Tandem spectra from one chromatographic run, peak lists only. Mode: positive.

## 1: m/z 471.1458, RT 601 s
113.0923 36
116.0512 51
117.0649 50
123.1138 36
135.0736 38
144.0745 51
172.1133 50
173.0411 62
206.0794 44
210.0146 48
249.0656 42
259.9759 36
264.9244 44
268.0267 42
269.8739 41
289.0900 40
305.1226 54
306.1261 37
356.0825 36
361.1923 100
374.2390 51
404.1604 45
417.2589 60
418.2574 47
468.8026 43
469.2836 82
469.3484 51
469.3781 63

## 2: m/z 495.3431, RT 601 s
90.9886 31
130.1628 36
140.9577 23
147.0733 23
157.0820 39
158.9632 52
205.1150 24
226.9494 100
289.9229 27
291.2832 29
330.7086 24
359.1759 33
362.0251 23
362.9185 25
396.0443 24
413.2685 39
421.1621 34
427.1992 37
439.7943 30
455.1331 55
457.3690 26
461.2671 35
463.7664 30
467.2527 27
486.2616 28
492.5172 26
492.5509 28
493.3051 43

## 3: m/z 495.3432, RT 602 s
158.9620 30
179.1436 25
184.8834 23
199.1652 36
226.9529 100
254.2802 26
261.1870 28
270.3153 20
290.9370 28
294.9424 23
359.1239 34
361.4197 30
362.9101 23
362.9362 28
378.8303 32
414.2644 29
415.2677 21
427.6559 31
430.9101 25
431.0826 25
454.3609 24
455.8510 26
456.3117 26
457.1253 36
459.2947 36
460.2932 38
492.5427 26
493.3092 48

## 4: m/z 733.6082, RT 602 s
134.9997 44
157.1020 38
177.1092 42
254.2579 46
279.1682 42
302.9799 47
303.8881 43
306.8892 41
329.2483 43
331.2046 45
343.2231 37
362.9171 75
388.1870 45
399.2109 37
399.2547 53
408.4726 42
464.8085 37
495.8395 54
506.2717 41
621.8799 40
647.3967 38
690.9766 42
697.1313 40
729.4686 100
729.5985 66
731.3253 40
731.4235 74
731.5890 50

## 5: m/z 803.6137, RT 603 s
215.1618 8
226.9512 19
243.9411 7
257.1856 7
262.9105 8
300.9604 7
301.1394 14
332.2267 8
385.7209 7
388.8420 7
413.2650 100
414.2711 20
417.3605 7
425.1739 7
435.2698 10
470.4242 7
471.3267 9
539.3284 7
581.4496 8
599.8854 8
643.5028 7
661.4714 9
662.4801 8
673.4451 8
733.5395 34
734.5532 10
761.4791 10
801.4885 7

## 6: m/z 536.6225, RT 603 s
109.0947 11
127.1249 11
129.9881 10
150.1298 13
151.1434 13
208.2017 11
229.0485 10
254.1342 11
257.1026 11
264.9375 11
265.9566 22
268.3005 11
282.3058 11
284.2932 26
286.2953 14
287.1815 11
334.0245 12
345.2352 12
413.2686 11
419.1838 14
425.2023 11
439.1937 10
467.2830 14
469.9366 11
471.7847 10
495.2984 100
496.3052 64
497.3079 11

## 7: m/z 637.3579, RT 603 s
106.9540 21
158.9637 37
216.9255 22
226.9497 72
243.9442 19
283.2639 33
294.9355 20
311.2916 25
362.1843 24
363.9224 22
430.9091 33
431.9226 31
436.2349 20
463.2108 32
466.3113 25
478.2332 28
479.2321 28
515.2484 22
549.2379 25
555.3901 19
559.2612 33
561.2843 33
569.3177 28
578.2887 100
579.2846 44
593.3068 28
603.8887 20
619.2860 23

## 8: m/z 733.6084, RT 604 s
133.0897 63
158.9632 51
201.0852 55
218.0848 43
226.9494 53
228.1008 43
310.0067 48
313.2808 42
345.1725 47
345.2266 71
362.9346 54
368.3073 47
371.1580 44
399.2070 44
465.2376 53
496.2252 42
516.2020 56
566.8898 43
663.3307 45
674.3286 42
703.8942 60
705.7221 46
729.5884 54
730.5397 52
730.5808 100
731.4221 72
731.4451 61
731.5261 71

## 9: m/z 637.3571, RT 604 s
107.9669 24
158.9610 56
226.9517 38
294.9390 23
330.8643 21
352.9054 21
362.9192 51
430.9157 62
431.9176 25
436.2193 34
448.2227 23
449.2302 21
452.2270 20
463.2108 57
477.2273 56
505.2469 21
534.2752 21
549.2864 25
561.2792 36
563.2449 34
578.2907 100
579.2939 95
580.2825 22
591.2631 25
618.4358 24
619.2900 22
633.9122 23
634.4551 43

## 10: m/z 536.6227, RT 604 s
95.0865 22
188.9918 26
199.0894 23
264.9213 20
282.3150 17
284.2910 46
285.2915 35
313.1082 17
318.8102 20
324.3665 18
326.3515 23
340.3425 19
378.2148 18
379.1984 18
379.2527 18
400.9106 18
419.2287 25
454.7937 36
466.4016 20
467.1454 18
494.8519 22
495.2961 100
496.3040 22
496.3493 21
533.3212 22
533.3649 32
534.5558 20
534.6617 18

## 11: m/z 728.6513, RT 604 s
133.0874 43
149.1367 38
158.9707 37
177.1145 100
226.9545 41
252.8785 53
283.1825 39
314.1832 32
318.1142 34
329.2519 40
351.7064 36
417.3077 33
455.1036 31
461.2672 36
476.2083 32
488.8674 35
561.3480 32
562.5320 41
591.8897 36
603.9622 38
621.4582 33
657.5365 34
659.2731 48
707.4042 36
711.5515 50
718.9735 35
725.4605 60
726.4174 50

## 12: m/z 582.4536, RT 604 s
133.0874 54
144.0793 47
158.9644 71
176.1439 38
177.1622 36
184.8888 38
201.1698 38
214.1647 38
282.3076 36
310.2906 43
321.2560 40
325.2739 36
335.2441 39
335.2841 42
389.2521 37
389.2896 41
430.9132 51
441.3149 50
469.2230 100
515.8855 36
536.5660 64
548.3656 61
566.2574 41
571.4022 38
579.3461 56
580.3506 55
580.5853 39
580.6437 55

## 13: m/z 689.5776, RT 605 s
161.1232 51
184.8943 70
200.9582 67
203.0739 50
226.9453 60
278.2979 76
281.1402 61
301.1642 56
330.2529 54
332.8401 60
340.2398 63
368.3380 61
416.8730 52
416.9055 66
420.9541 59
488.9159 50
491.4228 70
563.2924 60
566.5085 55
578.3063 59
598.3805 74
621.4186 73
624.5130 63
648.4698 52
655.4869 56
685.4379 60
686.4543 100
686.9600 54

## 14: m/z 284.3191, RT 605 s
100.0772 80
114.0552 78
123.1271 100
147.1192 96
171.1694 73
226.1725 78
266.2845 86
282.1822 80

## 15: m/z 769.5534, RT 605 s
97.0624 23
127.0419 21
149.1391 24
150.1348 22
158.9645 57
215.0860 40
226.9510 100
262.2076 21
262.9267 27
273.1859 30
275.2059 30
280.0968 21
299.2574 21
308.2346 23
335.2660 23
362.9283 30
491.2643 77
492.2560 54
497.3075 22
498.9000 52
519.2892 36
566.8900 70
578.8041 23
634.8773 37
702.8638 27
765.5325 26
766.5515 31
767.5367 30

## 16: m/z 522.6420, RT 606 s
129.9881 98
130.1561 87
140.9601 81
165.0137 80
227.1971 65
232.9836 67
245.1735 80
285.2794 81
299.2058 87
320.8678 46
327.9821 87
330.8535 72
411.1815 91
412.1934 85
431.3472 74
432.2155 65
451.3692 50
454.9976 69
455.3019 85
456.2719 69
487.3463 100
488.3315 89
503.2986 85
519.3118 65
519.5487 85
520.3381 46
520.5334 67
520.5674 65

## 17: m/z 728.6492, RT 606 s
134.0857 78
158.9614 54
207.0978 54
226.9528 100
252.8764 47
257.0931 70
270.9801 54
275.1498 54
308.2050 55
315.2353 65
322.6629 49
339.8141 53
375.9041 55
414.2645 57
456.8502 50
505.9495 61
522.8970 49
541.2667 51
592.8101 69
596.8627 54
648.4546 53
675.4557 50
687.5808 65
691.5680 65
711.5502 59
722.3392 55
725.3983 50
725.5054 62

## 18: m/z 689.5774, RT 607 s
125.1047 46
158.9633 35
216.9169 33
226.9533 100
253.1646 34
271.0753 46
306.9103 35
311.1537 45
352.9019 40
385.1625 49
415.2617 39
416.2599 37
416.8813 47
437.2320 42
489.8979 34
490.3340 44
490.8982 37
558.8617 34
583.3903 35
621.4189 35
631.0499 40
632.4404 38
662.2245 44
672.6093 47
685.4538 55
686.5811 44
686.9238 41
687.3962 54

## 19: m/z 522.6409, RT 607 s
86.9422 37
107.9670 38
130.1584 89
166.0815 45
184.8874 41
195.0001 36
209.1189 38
229.1330 47
244.1184 37
252.8721 100
258.0226 37
320.8690 39
337.8472 52
370.0473 53
385.1667 40
392.0628 41
411.1881 40
437.2237 37
452.3783 36
455.3204 37
488.3267 48
493.2953 37
519.4083 75
519.8347 41
520.1887 40
520.3839 46
520.5246 46
520.5770 38

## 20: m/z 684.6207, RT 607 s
127.0330 50
133.0922 54
150.1250 61
151.1362 50
189.0111 50
203.1279 67
271.0785 50
274.1572 53
295.9414 62
327.2079 78
346.2124 55
346.9051 57
371.0433 72
399.1993 51
405.3578 61
430.3725 66
447.8896 54
475.9307 50
481.2637 63
563.9729 63
568.8320 50
667.5324 100
667.5868 58
668.5487 67
668.6104 51
681.3544 50
681.4237 55
682.3765 58

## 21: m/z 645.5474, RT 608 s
172.1235 89
214.2491 61
226.9509 66
245.1235 90
252.1964 63
257.0930 68
259.2032 71
260.8912 63
285.2692 69
311.9262 65
363.2455 79
375.9387 61
425.8758 63
430.9150 68
469.1905 71
472.1083 65
473.1342 81
506.8225 74
515.7724 73
573.2016 68
577.1696 100
583.8994 71
585.4391 84
595.2300 66
610.3758 65
642.5613 90
642.9022 69
643.4286 82

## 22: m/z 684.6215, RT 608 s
150.1396 54
177.1106 100
226.9524 45
272.2591 34
332.1360 35
341.0954 42
341.3050 47
369.1709 41
397.0271 50
402.1546 37
413.8999 42
415.2532 47
430.9137 35
441.2897 38
462.1437 45
475.2836 35
532.8455 39
545.3575 35
571.3450 36
572.3253 38
593.7938 37
596.3035 39
613.3309 42
614.3596 36
617.4413 37
667.5343 48
681.4708 64
682.4422 37

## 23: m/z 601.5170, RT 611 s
158.9682 68
187.0653 43
225.2546 44
226.9512 100
243.9473 38
268.2941 42
294.9365 28
301.2090 44
310.8798 38
346.2492 40
353.2644 52
362.9333 79
366.1909 37
479.2355 38
513.2430 48
521.3873 39
523.8075 60
553.4457 41
597.4073 41
598.3318 38
598.3986 49
598.8960 38
599.3303 64
599.3653 57
599.4007 74
599.4462 33
599.4579 35
599.8973 54

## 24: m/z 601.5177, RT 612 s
99.0426 26
150.1273 24
158.9626 36
170.9792 23
226.9468 100
253.0598 21
264.2673 22
265.9647 77
281.2467 21
329.8947 24
362.9348 21
379.9193 22
393.2887 21
415.2408 24
429.2786 24
430.9163 37
431.3302 23
443.3402 20
461.2327 22
476.2731 31
509.3252 24
527.7358 21
598.3410 24
598.3997 52
598.5309 39
599.3242 35
599.4023 31
599.8964 25

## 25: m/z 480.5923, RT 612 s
158.9658 74
179.8981 76
200.9496 58
226.9510 60
228.2811 66
252.0983 81
256.3054 85
258.2812 63
270.3120 82
295.2430 56
309.1032 56
328.3640 77
347.2495 56
355.2455 58
396.1115 56
413.2620 89
421.2151 66
421.3866 61
436.7281 63
441.2894 95
477.3115 52
477.3979 55
477.7769 60
478.2163 64
478.3121 100

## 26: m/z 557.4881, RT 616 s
109.0979 84
213.1581 70
215.1909 93
217.9408 66
258.1822 72
263.1072 66
275.1067 90
286.9758 80
294.3274 69
294.9696 82
305.1520 70
307.0985 70
329.2420 79
367.2424 70
372.2321 82
414.2238 69
419.2082 77
427.2773 77
439.2436 67
443.1476 74
447.1909 85
504.4419 70
504.4776 74
524.8545 70
554.3660 100
554.4243 75
554.8867 72
555.3154 90

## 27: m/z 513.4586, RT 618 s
116.0530 34
158.9606 38
179.1090 40
189.1286 39
226.9471 98
242.9195 34
261.1323 40
265.1642 38
286.3087 35
309.9821 34
311.0060 33
340.8676 37
355.1819 32
443.8518 34
466.1308 40
471.1157 42
474.1067 33
475.1014 33
508.8271 39
510.3496 77
510.4789 33
510.5626 100
510.8405 77
511.2918 33
511.3252 45
511.5616 39
511.6139 37
511.8375 37

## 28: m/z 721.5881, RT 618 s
91.9784 64
129.9881 88
132.9864 52
133.9819 65
135.0043 49
137.1142 64
158.9682 62
178.1090 64
186.0786 55
189.1368 55
200.9553 51
204.0931 64
226.9531 79
237.1236 47
242.9381 48
243.1801 55
243.9566 75
250.9465 53
268.1017 63
365.1138 55
375.2136 49
430.9090 66
447.9016 52
515.8891 57
536.8909 53
593.2314 47
717.6387 51
719.4745 100

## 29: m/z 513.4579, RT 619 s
117.9559 26
226.9520 100
242.9288 30
242.9785 30
243.9419 41
244.9553 24
265.9328 24
271.1537 24
306.8926 29
307.9638 28
345.2352 23
348.2924 23
353.2231 25
358.1169 26
379.9156 23
381.2938 36
425.1989 24
446.3792 28
471.1051 65
473.1192 29
510.3311 24
510.5803 43
510.8298 25
510.8610 25
511.2698 23
511.3474 31
511.5669 33
511.8840 23

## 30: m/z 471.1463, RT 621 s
111.8997 7
116.0506 12
117.0541 7
140.1437 6
172.1135 25
200.9517 14
201.9523 7
216.1231 8
226.1274 12
226.9481 7
227.1969 7
249.0303 7
252.0478 10
252.8825 7
265.9554 8
286.0427 7
299.1092 9
320.8671 7
337.1375 7
351.1913 8
384.1745 7
427.2802 34
428.2732 12
431.2889 8
467.8163 10
468.5224 7
469.2891 11
469.3863 100

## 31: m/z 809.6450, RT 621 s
181.1306 24
200.9496 38
201.0385 26
226.9491 100
230.1520 22
283.2694 24
301.0983 36
301.2226 24
311.1287 24
349.8612 22
373.1156 26
374.1349 27
375.2559 28
420.3945 24
453.8900 21
485.2264 24
540.8079 25
540.8959 22
552.2335 22
567.7165 22
605.8996 24
671.0558 22
674.8708 26
730.0178 23
747.5150 22
791.5256 31
807.5292 44
807.5875 26

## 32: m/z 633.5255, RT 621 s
90.9753 18
141.0545 23
158.9628 96
186.0839 17
214.1529 21
226.9509 100
226.9930 18
276.1688 16
361.9380 23
362.9279 51
363.9370 16
365.0605 17
372.3203 20
388.2417 18
408.2029 18
412.8963 22
430.9129 52
431.0162 19
457.3008 19
468.1219 20
498.9018 29
563.3013 23
569.3099 23
598.4043 19
617.4460 18
630.4099 18
631.3841 22
631.5291 23

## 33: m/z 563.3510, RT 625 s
158.9611 19
226.9525 28
362.9239 100
430.8713 19
430.9092 18
433.1942 24
433.2497 21
434.2454 24
435.2542 34
436.2376 24
447.2234 24
448.2209 21
449.2887 19
455.2104 19
461.2303 30
507.2734 21
509.3159 21
521.4092 19
525.3518 19
535.2706 51
535.3026 33
536.3145 32
536.5906 18
559.5618 29
560.4271 25
561.3213 30
561.3907 36
561.5622 19

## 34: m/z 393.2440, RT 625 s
149.0208 100
158.9705 54
203.1076 58
226.9510 62
257.0736 50
271.0419 49
291.2252 71
310.9074 49
336.0639 72
377.3285 58
390.2516 50
391.1474 51
391.1897 47

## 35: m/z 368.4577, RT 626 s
139.0737 23
175.1230 24
184.8967 34
195.1998 31
207.0030 34
210.2163 35
232.9741 24
243.9998 29
269.3031 25
301.2190 24
302.1245 24
321.1164 24
325.3201 28
333.0356 27
354.0235 22
365.3949 31
366.1560 25
366.3941 100

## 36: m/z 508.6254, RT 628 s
103.9805 19
200.9496 15
221.1487 13
253.8708 15
282.3190 18
283.6916 13
308.8828 15
325.0154 13
336.3670 16
371.1624 32
374.9167 13
383.2974 15
392.1963 13
438.2390 17
439.2337 18
441.3000 100
442.3039 18
443.2564 18
443.3013 12
446.3538 14
471.8006 12
476.2991 14
491.4135 22
492.5479 16
499.3683 18
505.3808 24
506.1819 18
506.3296 17

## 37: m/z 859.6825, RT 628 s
134.0187 4
166.1274 4
172.0164 5
226.9504 6
243.9462 8
269.9555 4
284.0201 4
294.9354 4
314.0278 5
329.2480 6
353.2641 5
362.9268 4
363.9397 4
369.1936 4
382.0439 4
397.7727 6
430.9212 5
437.1773 5
441.2964 100
442.2972 22
443.3008 7
482.3113 4
583.9306 4
592.0830 4
661.3022 4
661.6195 4
708.4626 4
781.4614 4

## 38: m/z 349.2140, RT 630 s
195.1194 49
197.2042 82
222.1294 43
252.1711 41
309.2013 42
347.1712 29
347.2180 34
347.2524 100

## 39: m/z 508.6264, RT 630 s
108.0827 17
129.9881 18
134.9973 15
170.0957 15
226.9549 18
230.1129 18
254.1024 14
254.1405 17
254.2103 16
256.2991 16
257.1313 14
270.3165 15
284.3255 14
311.0060 19
365.1899 20
373.7118 16
437.2376 16
438.2766 18
439.2937 14
441.2980 100
443.2984 20
465.8172 14
469.4362 16
471.1079 34
489.3558 15
492.5658 15
505.3517 15
506.5313 15

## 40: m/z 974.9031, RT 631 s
207.0318 9
226.9508 17
237.1327 9
294.9388 12
316.1579 9
362.9273 30
413.2766 10
416.1863 9
420.2682 9
430.9157 33
430.9585 15
436.4828 11
441.2940 100
442.3013 26
443.3137 9
498.8927 11
498.9399 11
499.8844 9
502.9145 9
558.5607 9
559.4446 11
647.3702 9
838.8414 20
839.4894 10
872.8091 9
941.7769 11
970.6301 11
972.5654 10

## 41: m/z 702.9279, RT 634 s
158.9617 64
226.9496 68
227.9543 14
265.9843 10
281.1463 11
284.1909 11
287.1203 11
289.1863 12
362.9268 46
372.1010 20
387.2303 11
401.9425 10
419.2646 12
427.2890 10
430.9152 100
430.9702 11
441.2961 11
462.3740 12
498.8962 20
566.8832 15
567.8912 11
572.0843 11
699.4252 15
699.5310 13
699.6334 10
700.4622 16
700.5179 11
701.3847 17

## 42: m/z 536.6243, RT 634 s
90.9752 44
106.0605 47
108.0743 48
122.1002 58
127.1516 48
144.1364 47
212.2378 46
226.9476 47
232.9801 44
265.0569 49
265.9615 49
271.3203 63
284.2907 100
285.3081 44
300.9564 48
337.1408 47
365.0790 49
372.2431 44
397.2961 53
407.2180 66
441.2890 46
457.3470 49
471.9785 48
481.2930 58
496.2553 44
534.3511 48
534.4030 44
534.8494 84

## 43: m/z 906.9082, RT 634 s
165.0083 10
226.9517 100
265.9583 13
281.9309 13
295.0273 10
313.3331 11
318.0604 11
336.9253 9
362.9255 10
430.9074 11
441.2892 13
484.2969 11
485.4012 9
487.1213 10
487.4244 9
494.2801 9
519.2302 10
541.1082 11
547.8364 10
582.4904 9
584.5959 14
634.8814 12
702.8551 16
771.8616 10
839.4947 11
885.8372 11
889.5844 10
903.5490 15

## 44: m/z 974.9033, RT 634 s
133.0619 10
172.1128 10
186.0077 10
211.2105 10
223.1357 12
226.9489 41
227.9538 11
228.9548 12
247.2432 10
265.9680 12
294.9389 10
362.9303 19
375.8994 10
430.9156 32
434.8831 10
441.2935 100
442.3030 43
558.5444 23
559.5521 21
566.8888 11
702.8535 27
835.8058 10
842.4928 11
876.9340 12
910.4852 10
911.5679 34
942.5085 11
970.6859 10

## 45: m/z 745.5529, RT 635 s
95.0863 6
97.0328 9
120.9965 6
172.1259 9
185.0401 12
211.2028 10
214.1527 7
260.2002 6
283.2356 10
285.2378 34
286.2107 8
294.9419 7
329.1575 7
334.2496 8
336.9253 11
377.2704 7
447.2930 12
447.8935 9
469.2762 100
469.9250 8
470.2780 23
517.2762 43
518.2794 23
519.2802 10
647.5010 7
709.3823 9
741.4391 8
742.5605 8

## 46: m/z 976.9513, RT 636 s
129.9879 6
141.0898 8
158.9629 6
216.9223 6
226.9517 13
265.9713 6
266.9654 6
311.3040 7
363.9259 8
416.8641 7
433.0384 6
437.2018 6
441.2942 100
442.3029 32
463.8601 6
464.9193 6
509.2169 7
558.5623 8
560.2538 6
592.8090 7
702.8582 9
753.5548 6
775.5197 7
839.4935 11
911.5591 9
912.5714 13
913.5741 10
964.8778 7

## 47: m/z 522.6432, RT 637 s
139.0715 69
150.1297 61
181.9500 80
185.8858 71
193.1949 68
223.1121 90
225.9747 63
250.1148 75
253.0629 64
270.3226 95
285.1043 80
304.9781 92
314.9947 100
320.8599 59
387.1523 63
411.1956 73
417.7343 78
438.5055 83
439.3435 64
441.2890 68
464.5121 73
465.5120 69
483.3388 61
484.9677 80
503.2962 100
519.8157 63
520.4602 61
520.5974 58

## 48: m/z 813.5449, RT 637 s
150.1313 11
151.1237 12
200.9496 10
211.2031 11
226.9492 22
227.9654 16
243.0931 12
286.2479 10
353.2678 11
366.9487 13
446.1351 11
455.2900 13
469.2762 40
517.2693 18
517.3052 11
539.4573 10
560.3484 11
566.8784 15
643.5376 13
676.8728 10
745.4858 100
746.4907 82
746.5684 10
747.4941 44
767.4846 15
768.4534 11
771.5630 12
810.5363 14

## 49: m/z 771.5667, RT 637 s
106.0647 15
128.0396 12
130.9927 15
158.9625 17
200.9496 11
226.9500 100
228.9580 13
299.1298 13
362.9230 36
430.9166 20
441.2918 18
446.4084 13
469.9405 11
491.2538 26
492.2632 15
493.1751 11
493.2835 15
498.8982 36
511.2986 16
519.3014 12
521.3024 17
566.8926 20
702.8613 23
748.5163 11
767.5386 12
768.7942 13
769.4221 12
769.4828 15

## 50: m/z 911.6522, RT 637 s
119.0823 40
148.9276 36
158.9694 55
226.9461 42
285.2376 38
336.9219 34
347.0973 37
362.9277 82
387.9672 38
419.2813 36
430.9168 43
437.8682 37
447.9064 37
482.3811 42
492.3182 34
494.5614 100
495.3241 38
607.7234 37
631.3271 52
683.3704 36
702.8749 33
746.4774 33
749.5084 63
779.8044 38
828.4417 34
907.5883 35
909.7193 45
911.6594 65

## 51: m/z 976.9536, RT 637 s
158.9656 11
226.9486 27
284.9968 10
294.9387 12
307.1261 10
310.1186 11
362.9242 24
363.9282 9
366.9601 10
413.2642 12
430.8509 11
430.9105 12
441.2960 100
442.3035 31
443.3090 9
525.2426 12
566.8851 12
648.2258 9
702.8543 13
723.3442 9
770.8524 11
839.4894 16
857.4851 9
862.4045 12
910.7098 14
911.5709 42
912.5722 21
975.1483 9

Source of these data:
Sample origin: Cyanobacteria
Mass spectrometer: maXis
Preparation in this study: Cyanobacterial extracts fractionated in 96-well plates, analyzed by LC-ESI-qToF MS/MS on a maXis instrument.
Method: LC-ESI-qToF MS/MS, maXis
Study: Cyanobacteria
Accession: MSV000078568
